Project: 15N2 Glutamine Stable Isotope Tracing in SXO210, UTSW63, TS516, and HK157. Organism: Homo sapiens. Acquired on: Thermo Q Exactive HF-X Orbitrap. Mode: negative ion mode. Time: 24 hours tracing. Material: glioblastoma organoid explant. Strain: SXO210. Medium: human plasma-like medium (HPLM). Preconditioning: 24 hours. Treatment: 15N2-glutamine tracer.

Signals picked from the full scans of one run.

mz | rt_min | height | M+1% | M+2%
391.005 | 3.38 | 1.2e5 | - | -
409.236 | 3.38 | 1.2e5 | - | -
74.025 | 3.38 | 1.1e5 | - | -
161.045 | 3.38 | 1.1e5 | - | -
77.040 | 3.38 | 8.7e4 | - | -
282.207 | 3.40 | 4.2e5 | - | -
77.970 | 3.40 | 3.7e5 | - | -
79.957 | 3.40 | 2.0e5 | - | -
271.105 | 3.40 | 1.9e5 | - | -
167.071 | 3.40 | 1.9e5 | - | -
700.501 | 3.40 | 7.3e4 | - | -
163.040 | 3.42 | 3.3e5 | - | -
129.019 | 3.42 | 1.9e5 | - | -
151.903 | 3.42 | 1.4e5 | - | -
76.983 | 3.42 | 1.3e5 | - | -
183.012 | 3.42 | 1.3e5 | - | -
245.103 | 3.42 | 1.0e5 | - | -
723.498 | 3.42 | 9.6e4 | - | -
184.061 | 3.42 | 9.4e4 | - | -
152.072 | 3.42 | 7.7e4 | - | -
83.025 | 3.44 | 1.0e6 | - | -
480.309 | 3.44 | 7.5e5 | 28 | -
327.181 | 3.44 | 6.5e5 | 27 | -
255.088 | 3.44 | 6.3e5 | 29 | -
238.108 | 3.44 | 4.7e5 | - | -
340.203 | 3.44 | 4.3e5 | - | -
156.998 | 3.44 | 3.6e5 | - | -
124.991 | 3.44 | 3.0e5 | - | -
240.160 | 3.44 | 3.0e5 | - | -
478.294 | 3.44 | 2.9e5 | - | -
188.951 | 3.44 | 2.8e5 | - | -
99.020 | 3.44 | 2.4e5 | - | -
190.948 | 3.44 | 2.3e5 | - | -
167.023 | 3.44 | 2.0e5 | - | -
262.095 | 3.44 | 1.9e5 | - | -
165.015 | 3.44 | 1.9e5 | - | -
293.179 | 3.44 | 1.9e5 | - | -
283.191 | 3.44 | 1.9e5 | - | -
173.949 | 3.44 | 1.6e5 | - | -
267.144 | 3.44 | 1.3e5 | - | -
866.592 | 3.44 | 1.1e5 | - | -
822.578 | 3.44 | 1.1e5 | - | -
291.160 | 3.44 | 1.1e5 | - | -
327.191 | 3.44 | 1.1e5 | - | -
260.129 | 3.44 | 9.9e4 | - | -
343.995 | 3.44 | 8.9e4 | - | -
254.961 | 3.44 | 8.2e4 | - | -
237.124 | 3.46 | 5.9e5 | - | -
170.997 | 3.46 | 3.3e5 | - | -
164.980 | 3.46 | 3.0e5 | - | -
298.156 | 3.46 | 2.8e5 | - | -
111.018 | 3.46 | 2.7e5 | - | -
375.031 | 3.46 | 2.4e5 | - | -
462.299 | 3.46 | 2.0e5 | - | -
284.096 | 3.46 | 2.0e5 | - | -
308.187 | 3.46 | 1.9e5 | - | -
149.061 | 3.46 | 1.7e5 | - | -
189.113 | 3.46 | 1.6e5 | - | -
328.155 | 3.46 | 1.4e5 | - | -
764.563 | 3.46 | 1.3e5 | - | -
193.050 | 3.46 | 1.1e5 | - | -
225.077 | 3.46 | 1.1e5 | - | -
256.086 | 3.46 | 1.1e5 | - | -
277.144 | 3.46 | 1.0e5 | - | -
283.211 | 3.46 | 1.0e5 | - | -
197.155 | 3.46 | 9.8e4 | - | -
351.185 | 3.46 | 9.3e4 | - | -
120.035 | 3.48 | 5.6e5 | - | -
110.998 | 3.48 | 4.8e5 | - | -
225.256 | 3.48 | 3.2e5 | - | -
154.966 | 3.48 | 1.7e5 | - | -
142.020 | 3.48 | 1.6e5 | - | -
224.093 | 3.48 | 1.4e5 | - | -
155.071 | 3.48 | 1.2e5 | - | -
142.051 | 3.48 | 1.2e5 | - | -
178.963 | 3.48 | 1.0e5 | - | -
299.259 | 3.48 | 1.0e5 | - | -
297.101 | 3.48 | 1.0e5 | - | -
249.078 | 3.50 | 6.7e5 | - | -
111.041 | 3.50 | 5.0e5 | - | -
123.056 | 3.50 | 1.8e5 | - | -
301.032 | 3.50 | 1.7e5 | - | -
438.299 | 3.50 | 1.7e5 | - | -
192.957 | 3.50 | 1.5e5 | - | -
148.906 | 3.50 | 1.2e5 | - | -
211.097 | 3.50 | 1.1e5 | - | -
299.201 | 3.50 | 9.0e4 | - | -
151.012 | 3.52 | 3.2e5 | - | -
497.167 | 3.52 | 2.6e5 | - | -
133.002 | 3.52 | 1.7e5 | - | -
459.166 | 3.52 | 1.2e5 | - | -
227.165 | 3.52 | 1.0e5 | - | -
846.623 | 3.52 | 9.8e4 | - | -
111.028 | 3.52 | 7.2e4 | - | -
228.160 | 3.53 | 4.3e5 | - | -
466.330 | 3.53 | 3.3e5 | - | -
145.050 | 3.53 | 2.5e5 | - | -
335.223 | 3.53 | 2.2e5 | - | -
436.283 | 3.53 | 1.7e5 | - | -
449.249 | 3.53 | 1.6e5 | - | -
135.942 | 3.53 | 1.5e5 | - | -
206.960 | 3.53 | 1.4e5 | - | -
487.202 | 3.53 | 1.3e5 | - | -
94.988 | 3.53 | 1.3e5 | - | -
255.114 | 3.53 | 1.2e5 | - | -
213.077 | 3.53 | 1.2e5 | - | -
94.986 | 3.53 | 1.2e5 | - | -
193.023 | 3.53 | 1.1e5 | - | -
137.971 | 3.53 | 1.1e5 | - | -
299.149 | 3.53 | 1.0e5 | - | -
167.026 | 3.53 | 8.2e4 | - | -
198.905 | 3.53 | 6.1e4 | - | -
204.981 | 3.55 | 8.3e5 | - | -
225.007 | 3.55 | 4.8e5 | - | -
185.082 | 3.55 | 4.4e5 | - | -
246.057 | 3.55 | 3.8e5 | - | -
173.045 | 3.55 | 3.2e5 | - | -
241.085 | 3.55 | 2.8e5 | - | -
201.077 | 3.55 | 2.1e5 | - | -
242.070 | 3.55 | 2.0e5 | - | -
249.579 | 3.55 | 1.9e5 | - | -
475.264 | 3.55 | 1.7e5 | - | -
184.002 | 3.55 | 1.6e5 | - | -
236.093 | 3.55 | 1.4e5 | - | -
239.092 | 3.55 | 1.3e5 | - | -
570.284 | 3.55 | 1.2e5 | - | -
183.102 | 3.55 | 1.2e5 | - | -
279.163 | 3.55 | 1.1e5 | - | -
258.171 | 3.55 | 9.8e4 | - | -
121.054 | 3.55 | 9.3e4 | - | -
211.134 | 3.55 | 8.8e4 | - | -
300.490 | 3.55 | 8.2e4 | - | -
83.025 | 3.57 | 9.0e5 | - | -
462.257 | 3.57 | 5.9e5 | 58 | -
463.265 | 3.57 | 5.3e5 | 65 | -
452.278 | 3.57 | 3.6e5 | - | -
597.305 | 3.57 | 3.2e5 | 42 | -
168.050 | 3.57 | 3.1e5 | - | -
110.025 | 3.57 | 3.0e5 | - | -
247.072 | 3.57 | 2.5e5 | 49 | -
146.908 | 3.57 | 2.3e5 | - | -
240.124 | 3.57 | 2.0e5 | - | -
226.145 | 3.57 | 2.0e5 | - | -
285.271 | 3.57 | 1.7e5 | - | -
450.257 | 3.57 | 1.6e5 | - | -
595.289 | 3.57 | 1.4e5 | - | -
248.054 | 3.57 | 1.4e5 | - | -
215.092 | 3.57 | 1.4e5 | - | -
796.549 | 3.57 | 1.3e5 | - | -
744.555 | 3.57 | 1.3e5 | - | -
239.140 | 3.57 | 1.2e5 | - | -
199.061 | 3.57 | 1.2e5 | - | -
824.581 | 3.57 | 1.2e5 | - | -
256.155 | 3.57 | 1.0e5 | - | -
197.082 | 3.57 | 9.6e4 | - | -
833.516 | 3.57 | 7.9e4 | - | -
840.575 | 3.59 | 2.3e5 | - | -
461.249 | 3.59 | 2.2e5 | 63 | -
202.108 | 3.59 | 2.2e5 | - | -
572.299 | 3.59 | 1.4e5 | - | -
160.868 | 3.59 | 1.1e5 | - | -
174.028 | 3.59 | 1.0e5 | - | -
106.041 | 3.61 | 7.0e5 | - | -
300.181 | 3.61 | 5.9e5 | 18 | -
198.954 | 3.61 | 2.1e5 | - | -
322.108 | 3.61 | 2.0e5 | - | -
154.087 | 3.61 | 2.0e5 | - | -
127.040 | 3.61 | 1.3e5 | - | -
341.196 | 3.61 | 1.1e5 | - | -
179.035 | 3.61 | 1.1e5 | - | -
111.013 | 3.61 | 1.1e5 | - | -
199.134 | 3.61 | 9.5e4 | - | -
133.029 | 3.61 | 9.2e4 | - | -
141.019 | 3.61 | 7.3e4 | - | -
619.289 | 3.63 | 5.1e5 | 33 | -
234.064 | 3.63 | 4.2e5 | - | -
135.916 | 3.63 | 2.8e5 | - | -
113.024 | 3.63 | 2.7e5 | - | -
621.305 | 3.63 | 2.4e5 | - | -
473.207 | 3.63 | 2.0e5 | - | -
184.938 | 3.63 | 1.9e5 | - | -
227.092 | 3.63 | 1.8e5 | - | -
206.047 | 3.63 | 1.6e5 | - | -
151.040 | 3.63 | 1.5e5 | - | -
791.555 | 3.63 | 1.4e5 | - | -
113.061 | 3.63 | 1.4e5 | - | -
269.103 | 3.63 | 1.4e5 | - | -
80.012 | 3.63 | 1.3e5 | - | -
445.296 | 3.63 | 1.3e5 | - | -
76.958 | 3.63 | 1.2e5 | - | -
194.939 | 3.63 | 1.1e5 | - | -
844.607 | 3.63 | 1.1e5 | - | -
857.517 | 3.63 | 1.1e5 | - | -
843.595 | 3.63 | 9.1e4 | - | -
99.045 | 3.63 | 7.8e4 | - | -
226.108 | 3.63 | 7.7e4 | - | -
522.283 | 3.65 | 8.3e5 | 27 | -
475.161 | 3.65 | 7.8e5 | 23 | -
258.035 | 3.65 | 3.3e5 | 29 | -
126.936 | 3.65 | 3.3e5 | - | -
285.126 | 3.65 | 2.6e5 | - | -
568.268 | 3.65 | 2.5e5 | 50 | -
437.267 | 3.65 | 2.3e5 | - | -
128.933 | 3.65 | 2.0e5 | - | -
355.055 | 3.65 | 1.7e5 | - | -
179.002 | 3.65 | 1.4e5 | - | -
349.202 | 3.65 | 1.3e5 | - | -
723.497 | 3.65 | 1.1e5 | - | -
104.017 | 3.65 | 1.1e5 | - | -
215.148 | 3.65 | 1.1e5 | - | -
231.087 | 3.65 | 1.0e5 | - | -
170.082 | 3.65 | 8.7e4 | - | -
158.912 | 3.65 | 7.4e4 | - | -
171.066 | 3.67 | 6.0e5 | - | -
391.285 | 3.67 | 2.8e5 | - | -
571.288 | 3.67 | 2.7e5 | - | -
135.974 | 3.67 | 2.5e5 | - | -
97.066 | 3.67 | 2.5e5 | - | -
546.284 | 3.67 | 2.5e5 | - | -
544.268 | 3.67 | 2.4e5 | - | -
168.999 | 3.67 | 2.4e5 | - | -
158.871 | 3.67 | 2.4e5 | - | -
467.220 | 3.67 | 2.3e5 | - | -
161.082 | 3.67 | 1.5e5 | - | -
185.074 | 3.67 | 1.5e5 | - | -
240.064 | 3.67 | 1.4e5 | - | -
832.512 | 3.67 | 1.3e5 | - | -
162.077 | 3.67 | 1.1e5 | - | -
167.037 | 3.67 | 1.0e5 | - | -
125.061 | 3.67 | 9.8e4 | - | -
227.056 | 3.67 | 9.4e4 | - | -
761.517 | 3.67 | 8.7e4 | - | -
134.865 | 3.67 | 7.5e4 | - | -
343.995 | 3.67 | 7.0e4 | - | -
164.980 | 3.69 | 1.9e5 | - | -
127.076 | 3.69 | 1.2e5 | - | -
84.009 | 3.69 | 9.9e4 | - | -
309.280 | 3.69 | 8.7e4 | - | -
172.106 | 3.69 | 7.0e4 | - | -
250.124 | 3.71 | 8.4e4 | - | -
159.066 | 3.73 | 4.4e5 | - | -
371.059 | 3.73 | 2.5e5 | - | -
422.186 | 3.73 | 2.3e5 | - | -
360.239 | 3.73 | 2.1e5 | - | -
225.258 | 3.73 | 1.9e5 | - | -
153.981 | 3.73 | 1.7e5 | - | -
119.976 | 3.73 | 1.1e5 | - | -
325.166 | 3.73 | 8.1e4 | - | -
213.077 | 3.73 | 7.8e4 | - | -
141.056 | 3.73 | 7.7e4 | - | -
409.236 | 3.73 | 7.2e4 | - | -
343.212 | 3.74 | 1.1e5 | - | -
92.928 | 3.74 | 8.6e4 | - | -
260.129 | 3.74 | 5.8e4 | - | -
122.072 | 3.76 | 1.7e5 | - | -
273.128 | 3.76 | 1.3e5 | - | -
489.181 | 3.76 | 9.6e4 | - | -
155.071 | 3.76 | 8.6e4 | - | -
441.224 | 3.76 | 7.8e4 | - | -
351.148 | 3.76 | 5.6e4 | - | -
277.083 | 3.78 | 3.8e5 | 14 | -
261.134 | 3.78 | 3.3e5 | - | -
167.836 | 3.78 | 1.4e5 | - | -
169.833 | 3.78 | 1.3e5 | - | -
255.237 | 3.78 | 1.2e5 | - | -
134.894 | 3.78 | 1.1e5 | - | -
357.239 | 3.78 | 9.6e4 | - | -
172.098 | 3.78 | 9.2e4 | - | -
438.322 | 3.78 | 7.0e4 | - | -
174.056 | 3.78 | 6.5e4 | - | -
817.580 | 3.78 | 5.4e4 | - | -
224.165 | 3.80 | 2.2e5 | 21 | -
186.113 | 3.80 | 1.4e5 | - | -
106.041 | 3.82 | 2.3e5 | - | -
118.051 | 3.82 | 9.9e4 | - | -
227.067 | 3.82 | 6.1e4 | - | -
227.165 | 3.82 | 6.0e4 | - | -
130.931 | 3.84 | 1.4e5 | - | -
244.982 | 3.84 | 6.5e4 | - | -
447.192 | 3.84 | 6.1e4 | - | -
187.134 | 3.86 | 6.2e4 | - | -
242.140 | 3.88 | 6.4e4 | - | -
76.970 | 3.90 | 1.0e6 | - | -
164.986 | 3.90 | 7.7e4 | - | -
211.134 | 3.90 | 5.4e4 | - | -
192.066 | 3.92 | 1.0e6 | 12 | -
337.133 | 3.94 | 8.8e5 | 18 | -
139.975 | 3.94 | 1.3e5 | - | -
159.102 | 3.96 | 3.6e5 | - | -
117.056 | 3.96 | 2.8e5 | - | -
200.129 | 3.96 | 1.9e5 | - | -
83.025 | 3.99 | 3.9e5 | - | -
232.924 | 3.99 | 1.4e5 | - | -
158.082 | 3.99 | 1.2e5 | - | -
255.237 | 3.99 | 9.7e4 | - | -
431.228 | 4.01 | 2.5e5 | - | -
106.041 | 4.05 | 3.3e5 | - | -
188.093 | 4.07 | 7.0e4 | - | -
160.949 | 4.09 | 1.7e5 | - | -
432.232 | 4.09 | 6.6e4 | - | -
121.054 | 4.09 | 6.0e4 | - | -
271.191 | 4.11 | 5.7e4 | - | -
190.054 | 4.13 | 6.2e5 | 7 | -
126.019 | 4.13 | 1.1e5 | - | -
258.921 | 4.15 | 2.2e5 | - | -
101.062 | 4.15 | 1.7e5 | - | -
116.959 | 4.15 | 1.0e5 | - | -
302.928 | 4.15 | 6.1e4 | - | -
119.011 | 4.15 | 5.8e4 | - | -
79.957 | 4.17 | 1.0e5 | - | -
232.924 | 4.19 | 1.3e5 | - | -
133.992 | 4.23 | 8.5e5 | - | -
80.965 | 4.23 | 1.3e5 | - | -
95.986 | 4.23 | 9.7e4 | - | -
124.004 | 4.23 | 6.9e4 | - | -
101.042 | 4.23 | 6.7e4 | - | -
176.038 | 4.25 | 4.8e5 | - | -
211.097 | 4.25 | 9.6e4 | - | -
87.047 | 4.25 | 7.1e4 | - | -
178.051 | 4.25 | 6.0e4 | - | -
220.936 | 4.25 | 5.4e4 | - | -
101.080 | 4.27 | 6.0e4 | - | -
147.066 | 4.30 | 8.8e4 | - | -
98.061 | 4.30 | 7.7e4 | - | -
146.046 | 4.30 | 5.8e4 | - | -
92.928 | 4.30 | 5.7e4 | - | -
814.560 | 4.30 | 5.5e4 | - | -
83.025 | 4.38 | 3.0e5 | - | -
151.007 | 4.38 | 7.6e4 | - | -
247.119 | 4.38 | 7.2e4 | - | -
266.089 | 4.42 | 1.6e5 | - | -
315.181 | 4.42 | 9.6e4 | - | -
257.925 | 4.42 | 7.2e4 | - | -
304.063 | 4.42 | 6.0e4 | - | -
255.089 | 4.44 | 8.9e4 | - | -
326.110 | 4.46 | 4.8e5 | 14 | -
302.066 | 4.46 | 1.8e5 | - | -
136.991 | 4.48 | 2.6e5 | - | -
417.213 | 4.48 | 1.4e5 | - | -
174.023 | 4.48 | 8.9e4 | - | -
146.028 | 4.50 | 2.1e5 | - | -
309.101 | 4.50 | 1.6e5 | - | -
165.058 | 4.50 | 1.3e5 | - | -
202.051 | 4.50 | 7.7e4 | - | -
458.203 | 4.52 | 1.2e5 | - | -
185.112 | 4.54 | 8.2e4 | - | -
314.161 | 4.58 | 8.9e4 | - | -
94.979 | 4.58 | 5.6e4 | - | -
468.224 | 4.60 | 1.7e5 | - | -
340.924 | 4.60 | 6.6e4 | - | -
114.936 | 4.61 | 1.0e6 | - | -
187.117 | 4.61 | 2.2e5 | - | -
124.004 | 4.61 | 6.3e4 | - | -
116.972 | 4.63 | 7.6e4 | - | -
208.095 | 4.63 | 6.7e4 | - | -
220.887 | 4.65 | 1.1e5 | - | -
148.061 | 4.67 | 1.7e5 | - | -
145.050 | 4.67 | 1.7e5 | - | -
257.176 | 4.67 | 5.8e4 | - | -
298.913 | 4.67 | 5.6e4 | - | -
114.936 | 4.69 | 9.8e5 | - | -
467.220 | 4.69 | 5.8e5 | - | -
220.944 | 4.69 | 7.9e4 | - | -
91.040 | 4.69 | 7.3e4 | - | -
204.970 | 4.69 | 6.1e4 | - | -
93.046 | 4.71 | 8.5e4 | - | -
174.828 | 4.71 | 6.0e4 | - | -
137.035 | 4.73 | 6.0e5 | 9 | -
151.061 | 4.73 | 5.7e5 | - | -
204.913 | 4.75 | 1.6e5 | - | -
150.002 | 4.75 | 5.7e4 | - | -
336.898 | 4.75 | 5.6e4 | - | -
84.951 | 4.77 | 4.4e5 | - | -
180.952 | 4.77 | 7.4e4 | - | -
106.041 | 4.79 | 5.0e5 | - | -
132.868 | 4.79 | 1.4e5 | - | -
79.957 | 4.79 | 1.2e5 | - | -
145.087 | 4.79 | 9.8e4 | - | -
167.836 | 4.79 | 7.8e4 | - | -
124.004 | 4.79 | 6.3e4 | - | -
165.015 | 4.79 | 6.1e4 | - | -
94.979 | 4.79 | 6.0e4 | - | -
90.010 | 4.79 | 5.4e4 | - | -
83.025 | 4.81 | 4.8e5 | - | -
329.021 | 4.81 | 7.2e4 | - | -
95.952 | 4.81 | 5.8e4 | - | -
170.833 | 4.83 | 2.7e5 | - | -
168.836 | 4.83 | 1.8e5 | - | -
526.165 | 4.85 | 2.9e5 | 28 | -
101.062 | 4.85 | 2.0e5 | - | -
152.035 | 4.85 | 1.4e5 | - | -
112.017 | 4.85 | 1.3e5 | - | -
454.150 | 4.85 | 9.1e4 | - | -
363.021 | 4.85 | 8.2e4 | - | -
356.042 | 4.85 | 5.9e4 | - | -
355.045 | 4.87 | 5.6e5 | 12 | -
601.323 | 4.87 | 2.1e5 | 35 | -
327.024 | 4.87 | 2.1e5 | - | -
280.036 | 4.87 | 1.8e5 | - | -
341.039 | 4.87 | 1.7e5 | - | -
